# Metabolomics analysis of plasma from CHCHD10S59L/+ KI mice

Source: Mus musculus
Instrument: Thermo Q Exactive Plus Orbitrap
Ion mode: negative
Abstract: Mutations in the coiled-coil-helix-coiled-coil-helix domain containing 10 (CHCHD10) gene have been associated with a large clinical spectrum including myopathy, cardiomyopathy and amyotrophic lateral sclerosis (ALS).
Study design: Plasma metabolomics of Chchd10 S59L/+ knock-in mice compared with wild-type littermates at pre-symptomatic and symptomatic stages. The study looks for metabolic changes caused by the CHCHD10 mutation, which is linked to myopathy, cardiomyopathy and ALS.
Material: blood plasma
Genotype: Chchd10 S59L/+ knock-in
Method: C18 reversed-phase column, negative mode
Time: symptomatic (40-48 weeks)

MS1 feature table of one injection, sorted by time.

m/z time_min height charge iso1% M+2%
190.050 8.03 4.9e5 - - -
185.081 8.03 4.0e5 1 11 -
213.077 8.03 2.1e5 - - -
233.103 8.04 4.2e5 1 12 -
250.112 8.04 4.2e5 - - -
246.135 8.04 1.8e5 - - -
118.926 8.05 2.9e5 - - -
355.149 8.06 1.7e5 - - -
119.034 8.06 3.1e5 - - -
146.960 8.07 4.1e5 - - -
383.160 8.07 2.4e5 1 21 -
258.135 8.08 7.2e5 1 14 -
280.144 8.08 4.1e5 1 14 32
276.157 8.08 3.9e5 1 13 -
149.024 8.08 3.1e5 - - -
187.051 8.08 2.8e5 1 10 -
165.055 8.10 2.3e5 - - -
273.128 8.11 3.4e5 1 16 -
226.070 8.11 5.3e5 1 9 -
231.077 8.12 1.9e5 - - -
110.975 8.13 9.2e5 - - -
134.894 8.13 5.8e5 - - -
79.956 8.13 3.1e5 - - -
145.923 8.13 1.5e5 - - -
214.006 8.14 2.1e5 - - -
269.961 8.14 1.7e5 - - -
213.001 8.14 1.8e5 - - -
341.961 8.15 2.3e5 - - -
249.088 8.16 3.3e5 1 15 -
118.926 8.16 3.2e5 - - -
79.956 8.16 3.1e5 - - -
347.978 8.16 2.1e5 1 16 -
210.994 8.16 2.2e5 - - -
136.039 8.17 1.6e5 - - -
194.045 8.17 1.6e5 - - -
119.034 8.18 2.8e5 - - -
215.092 8.18 2.6e5 - - -
361.118 8.18 2.0e5 - - -
260.151 8.18 1.7e5 1 21 -
287.125 8.20 2.5e5 1 18 15
173.925 8.21 2.1e5 - - -
339.166 8.21 3.0e5 1 17 -
255.088 8.23 5.3e5 1 14 -
387.167 8.25 1.7e5 - - -
228.124 8.25 3.1e5 1 13 -
163.039 8.26 2.8e5 1 9 -
144.923 8.27 1.1e6 - - -
214.108 8.28 4.9e5 1 12 -
174.055 8.29 3.2e5 - - -
361.106 8.29 1.7e5 1 20 -
146.960 8.29 4.2e5 - - -
119.034 8.29 3.1e5 - - -
456.272 8.30 1.9e5 1 26 -
257.151 8.30 3.2e5 1 14 -
258.135 8.30 2.2e5 1 14 -
118.926 8.31 3.2e5 - - -
710.817 8.31 1.8e5 2 87 -
137.023 8.32 2.1e5 - - -
240.136 8.33 1.5e5 - - -
144.923 8.34 1.0e6 - - -
164.927 8.34 3.8e5 - - -
217.108 8.35 1.5e5 - - -
118.926 8.36 2.9e5 - - -
172.097 8.37 1.1e6 1 10 -
198.113 8.37 8.6e5 1 11 -
385.102 8.37 2.7e5 1 15 -
660.293 8.37 4.2e5 2 67 -
185.081 8.38 2.3e5 - - -
398.102 8.38 2.6e5 1 22 32
118.926 8.40 3.0e5 - - -
186.077 8.40 2.4e5 - - -
165.055 8.41 3.4e5 1 14 -
301.031 8.41 2.0e5 - - -
233.043 8.42 5.1e5 1 13 -
315.049 8.42 6.7e5 1 13 10
119.049 8.42 2.9e5 - - -
142.086 8.42 2.1e5 - - -
163.039 8.43 3.1e5 1 11 -
146.960 8.43 4.4e5 - - -
347.129 8.43 2.4e5 1 21 -
138.019 8.44 6.5e5 1 6 -
372.193 8.44 1.7e5 1 35 -
829.846 8.45 6.9e5 2 96 -
227.092 8.45 1.6e5 - - -
840.836 8.45 1.6e5 2 108 -
118.926 8.45 2.8e5 - - -
215.092 8.47 4.0e5 1 12 -
118.926 8.47 2.9e5 - - -
260.151 8.48 2.8e5 - - -
215.103 8.49 2.8e5 1 11 -
118.926 8.49 2.7e5 - - -
144.923 8.50 1.1e6 - - -
175.959 8.50 2.1e5 - - -
203.092 8.50 6.9e5 - - -
237.086 8.50 1.7e5 - - -
199.061 8.51 1.9e5 - - -
260.054 8.51 3.6e5 - - -
118.926 8.51 2.9e5 - - -
242.944 8.53 6.8e5 - - -
225.113 8.53 2.1e5 - - -
158.978 8.54 3.4e5 - - -
160.976 8.54 3.2e5 - - -
130.086 8.54 4.0e5 1 6 -
240.085 8.55 3.7e5 1 12 -
245.013 8.55 2.9e5 1 16 -
219.030 8.55 2.4e5 - - -
247.119 8.55 1.7e5 - - -
68.994 8.55 7.2e5 - - -
426.191 8.55 1.9e5 1 19 -
192.928 8.55 1.8e5 - - -
219.951 8.55 1.6e5 - - -
118.926 8.56 3.4e5 - - -
242.104 8.56 3.2e5 1 13 -
182.082 8.56 2.7e5 1 12 -
180.972 8.57 3.4e5 - - -
372.193 8.57 3.0e5 1 24 -
310.932 8.57 2.4e5 - - -
316.948 8.57 1.7e5 - - -
187.097 8.57 5.5e5 1 12 -
283.130 8.57 4.5e5 1 15 15
240.051 8.57 4.0e5 1 15 -
104.953 8.58 1.7e5 - - -
177.956 8.58 2.5e5 - - -
240.124 8.59 2.4e5 1 13 -
146.960 8.59 4.2e5 - - -
383.193 8.59 2.1e5 1 19 -
144.923 8.59 1.1e6 - - -
248.961 8.59 3.5e5 - - -
429.083 8.60 1.7e5 1 26 -
226.108 8.62 6.6e5 - - -
345.110 8.62 5.7e5 - - -
276.083 8.62 2.7e5 - - -
270.075 8.63 1.0e6 - - -
205.069 8.63 3.9e5 - - -
800.388 8.63 3.1e5 - - -
323.976 8.63 2.9e5 - - -
672.308 8.63 2.7e5 - - -
440.180 8.63 1.8e5 - - -
100.932 8.63 1.5e5 - - -
604.320 8.63 6.7e5 - - -
613.267 8.63 6.2e5 - - -
321.978 8.63 5.6e5 - - -
399.118 8.63 5.3e5 - - -
186.444 8.63 2.8e5 - - -
165.019 8.63 2.7e5 - - -
128.949 8.63 2.7e5 - - -
740.439 8.63 2.6e5 - - -
289.093 8.63 2.3e5 - - -
271.130 8.63 2.0e5 - - -
518.157 8.63 9.1e5 1 20 -
61.987 8.63 9.1e5 - - -
472.152 8.63 8.9e5 1 49 -
659.273 8.63 7.4e5 - - -
217.072 8.63 6.2e5 - - -
666.291 8.63 5.6e5 - - -
302.034 8.63 4.3e5 - - -
616.275 8.63 3.8e5 - - -
504.178 8.63 3.4e5 - - -
117.018 8.63 3.2e5 - - -
185.912 8.63 3.1e5 - - -
123.080 8.63 3.0e5 - - -
284.004 8.63 2.5e5 - - -
111.019 8.63 2.5e5 - - -
99.008 8.63 2.0e5 - - -
71.012 8.63 1.5e5 - - -
68.994 8.64 1.1e6 - - -
284.045 8.64 1.0e6 - - -
168.102 8.64 8.8e5 - - -
598.303 8.64 8.2e5 1 33 -
114.933 8.64 7.3e5 - - -
411.191 8.64 6.1e5 - - -
169.086 8.64 5.0e5 - - -
136.891 8.64 4.8e5 - - -
118.926 8.64 4.7e5 - - -
413.170 8.64 4.6e5 - - -
531.192 8.64 4.6e5 - - -
525.175 8.64 3.9e5 - - -
186.314 8.64 3.2e5 - - -
97.065 8.64 2.6e5 - - -
441.210 8.64 2.5e5 - - -
110.975 8.64 2.2e5 - - -
126.099 8.64 9.6e5 - - -
165.055 8.64 7.4e5 - - -
479.178 8.64 4.0e5 - - -
119.034 8.64 3.9e5 - - -
391.188 8.64 3.5e5 - - -
453.176 8.64 3.3e5 - - -
58.004 8.64 2.7e5 - - -
315.157 8.64 2.2e5 - - -
317.057 8.64 2.1e5 - - -
378.045 8.64 1.8e5 - - -
118.932 8.65 2.1e5 - - -
272.054 8.65 2.0e5 - - -
147.029 8.65 1.7e5 - - -
232.119 8.65 2.8e5 - - -
135.894 8.65 2.2e5 - - -
324.094 8.65 1.8e5 - - -
146.053 8.65 1.8e5 - - -
319.981 8.66 4.8e5 - - -
326.032 8.66 3.7e5 - - -
399.024 8.66 2.1e5 - - -
101.060 8.66 1.8e5 - - -
58.003 8.66 1.5e5 - - -
160.040 8.66 3.5e5 - - -
298.128 8.66 3.1e5 - - -
312.060 8.66 2.7e5 - - -
405.144 8.66 2.6e5 - - -
334.045 8.66 2.6e5 - - -
586.145 8.66 1.6e5 - - -
258.992 8.67 7.4e5 - - -
180.066 8.67 5.1e5 - - -
306.043 8.67 2.2e5 - - -
282.096 8.67 2.1e5 - - -
308.099 8.67 1.7e5 - - -
122.024 8.67 1.6e5 - - -
270.067 8.67 8.9e5 - - -
363.063 8.67 8.9e5 - - -
565.223 8.67 4.4e5 1 34 -
132.867 8.67 3.9e5 - - -
186.049 8.67 3.4e5 - - -
271.092 8.67 3.0e5 - - -
323.975 8.67 2.8e5 - - -
274.130 8.67 2.0e5 - - -
317.075 8.67 1.9e5 - - -
84.989 8.67 1.8e5 - - -
171.946 8.67 1.8e5 - - -
200.129 8.67 2.1e5 - - -
294.033 8.67 2.1e5 - - -
300.094 8.67 1.7e5 - - -
111.019 8.68 2.1e5 - - -
242.997 8.68 2.0e5 - - -
129.018 8.68 1.6e5 - - -
384.059 8.68 5.0e5 - - -
315.042 8.68 4.8e5 - - -
390.077 8.68 4.5e5 - - -
246.039 8.69 3.6e5 - - -
612.690 8.70 5.0e5 2 42 -
627.653 8.70 1.8e5 2 53 -
620.172 8.70 1.6e5 - - -
276.091 8.71 4.3e5 - - -
623.180 8.71 2.1e5 2 64 -
168.836 8.71 1.7e5 - - -
612.189 8.72 8.6e5 1 25 -
253.029 8.72 2.6e5 1 16 -
134.874 8.72 1.6e5 - - -
227.092 8.73 4.9e5 - - -
239.903 8.73 3.1e5 - - -
260.151 8.73 2.0e5 - - -
243.124 8.73 1.6e5 - - -
117.918 8.74 6.1e5 - - -
224.106 8.74 4.5e5 1 10 30
249.154 8.74 1.9e5 - - -
219.951 8.74 1.5e5 - - -
238.122 8.74 8.2e5 1 14 30
240.124 8.74 7.3e5 1 12 -
103.919 8.74 6.0e5 - - -
220.061 8.74 5.0e5 1 15 -
146.960 8.74 4.6e5 - - -
211.918 8.74 3.6e5 - - -
132.081 8.74 2.2e5 - - -
134.864 8.74 1.9e5 - - -
198.936 8.74 1.9e5 - - -
132.922 8.75 6.1e5 - - -
302.071 8.75 4.4e5 1 16 -
177.956 8.75 2.8e5 - - -
225.897 8.75 2.7e5 - - -
170.833 8.75 2.6e5 - - -
136.871 8.75 1.7e5 - - -
193.951 8.75 1.6e5 - - -
242.044 8.75 1.6e5 - - -
170.118 8.75 2.1e5 - - -
233.931 8.75 1.5e5 - - -
231.087 8.75 1.5e5 - - -
196.010 8.76 8.2e5 - - -
333.120 8.76 3.3e5 1 22 -
201.889 8.76 1.9e5 - - -
178.977 8.76 1.8e5 - - -
314.173 8.77 1.8e5 - - -
132.048 8.77 1.7e5 - - -
120.044 8.78 1.7e5 - - -
287.114 8.79 3.1e5 - - -
494.178 8.79 1.7e5 - - -
259.014 8.79 1.5e5 - - -
266.995 8.80 9.4e5 1 13 -
300.157 8.80 2.6e5 - - -
372.193 8.80 3.8e5 1 23 -
120.044 8.81 7.1e5 1 9 -
315.107 8.81 1.8e5 - - -
313.152 8.81 2.5e5 - - -
196.134 8.81 2.2e5 - - -
215.092 8.81 2.1e5 - - -
136.039 8.81 1.9e5 - - -
197.043 8.82 6.4e5 1 8 -
232.023 8.82 3.6e5 1 11 -
111.080 8.82 1.7e5 - - -
313.081 8.82 2.2e5 1 19 -
116.049 8.83 6.1e5 1 11 -
188.035 8.83 3.0e5 1 16 -
184.097 8.84 1.1e6 1 10 -
294.097 8.84 4.6e5 - - -
174.055 8.84 3.6e5 - - -
190.050 8.84 3.4e5 - - -
274.070 8.84 1.8e5 - - -
252.085 8.84 1.7e5 - - -
326.034 8.84 1.6e5 - - -
201.113 8.85 7.5e5 1 10 -
218.046 8.85 1.7e5 - - -
565.223 8.85 3.4e5 - - -
124.006 8.85 1.7e5 - - -
211.097 8.86 1.8e5 - - -
566.227 8.86 1.5e5 - - -
273.008 8.87 4.0e5 - - -
244.119 8.87 3.6e5 - - -
427.219 8.87 1.6e5 - - -
227.092 8.87 5.2e5 - - -
310.134 8.87 2.4e5 - - -
173.020 8.87 1.9e5 - - -
245.103 8.87 1.7e5 - - -
456.201 8.87 1.6e5 1 23 -
278.107 8.88 1.9e5 - - -
488.227 8.88 2.5e5 1 30 -
207.066 8.89 4.9e5 1 16 -
290.010 8.89 3.2e5 - - -
160.039 8.89 2.7e5 - - -
334.982 8.89 1.7e5 - - -
211.038 8.90 6.2e5 - - -
129.091 8.90 4.6e5 1 9 -
413.118 8.90 3.3e5 1 18 -
385.118 8.90 3.2e5 1 26 -
253.023 8.90 3.0e5 - - -
318.005 8.90 8.3e5 1 14 -
331.039 8.90 5.4e5 - - -
96.959 8.90 5.1e5 - - -
407.100 8.90 2.4e5 - - -
385.992 8.90 2.1e5 - - -
391.136 8.90 9.4e5 1 22 -
381.107 8.90 6.8e5 1 22 -
325.022 8.90 5.7e5 - - -
304.026 8.90 4.5e5 1 14 -
256.119 8.90 2.1e5 - - -
172.097 8.91 4.2e5 - - -
400.083 8.91 3.6e5 - - -
109.065 8.91 3.5e5 - - -
294.990 8.91 3.0e5 1 15 -
279.026 8.91 1.9e5 - - -
275.008 8.91 1.8e5 - - -
241.057 8.91 1.5e5 - - -
231.040 8.91 2.2e5 - - -
809.257 8.92 2.5e5 1 41 -
243.124 8.92 2.2e5 - - -
393.010 8.92 1.9e5 - - -
258.038 8.92 1.5e5 - - -
201.076 8.93 2.5e5 - - -
809.758 8.93 2.0e5 2 52 -
325.177 8.95 2.1e5 - - -
375.120 8.95 1.6e5 - - -
136.039 8.96 1.6e5 - - -
118.926 8.97 3.5e5 - - -
299.114 8.97 1.9e5 - - -
301.130 8.97 1.5e5 - - -
229.108 8.97 8.7e5 1 13 -
184.097 8.98 8.5e5 1 14 -
252.086 8.98 1.8e5 - - -
199.097 8.98 2.8e5 1 14 -
332.072 8.98 1.5e5 - - -
326.123 8.99 2.8e5 1 15 -
217.108 8.99 5.3e5 1 13 -
202.108 9.00 6.8e5 1 11 -
103.919 9.00 4.8e5 - - -
225.074 9.00 3.1e5 1 14 -
117.018 9.02 2.0e5 - - -
228.124 9.02 1.7e5 - - -
158.090 9.03 2.5e5 - - -
242.140 9.04 7.7e5 1 14 -
272.151 9.05 2.0e5 - - -
451.293 9.05 2.3e5 1 24 -
257.094 9.06 3.6e5 1 16 -
115.075 9.07 3.2e5 - - -
658.711 9.07 2.1e5 2 58 -
144.045 9.08 2.4e5 - - -
240.028 9.08 6.4e5 1 12 -
130.065 9.08 3.3e5 - - -
218.046 9.08 5.8e5 1 16 -
255.088 9.09 1.5e5 - - -
197.043 9.09 5.2e5 - - -
118.926 9.09 3.6e5 - - -
445.079 9.09 1.6e5 1 30 -
261.036 9.10 1.5e5 - - -
127.075 9.10 8.7e5 1 7 -
151.039 9.10 5.8e5 1 9 -
239.054 9.10 2.5e5 - - -
254.140 9.11 1.8e5 - - -
383.220 9.12 6.2e5 1 18 -
194.045 9.12 5.7e5 1 14 -
469.165 9.12 2.5e5 1 31 -
281.115 9.12 3.5e5 1 15 -
373.190 9.12 2.9e5 1 22 -
159.102 9.13 3.9e5 - - -
231.124 9.13 1.9e5 - - -
261.135 9.14 2.0e5 - - -
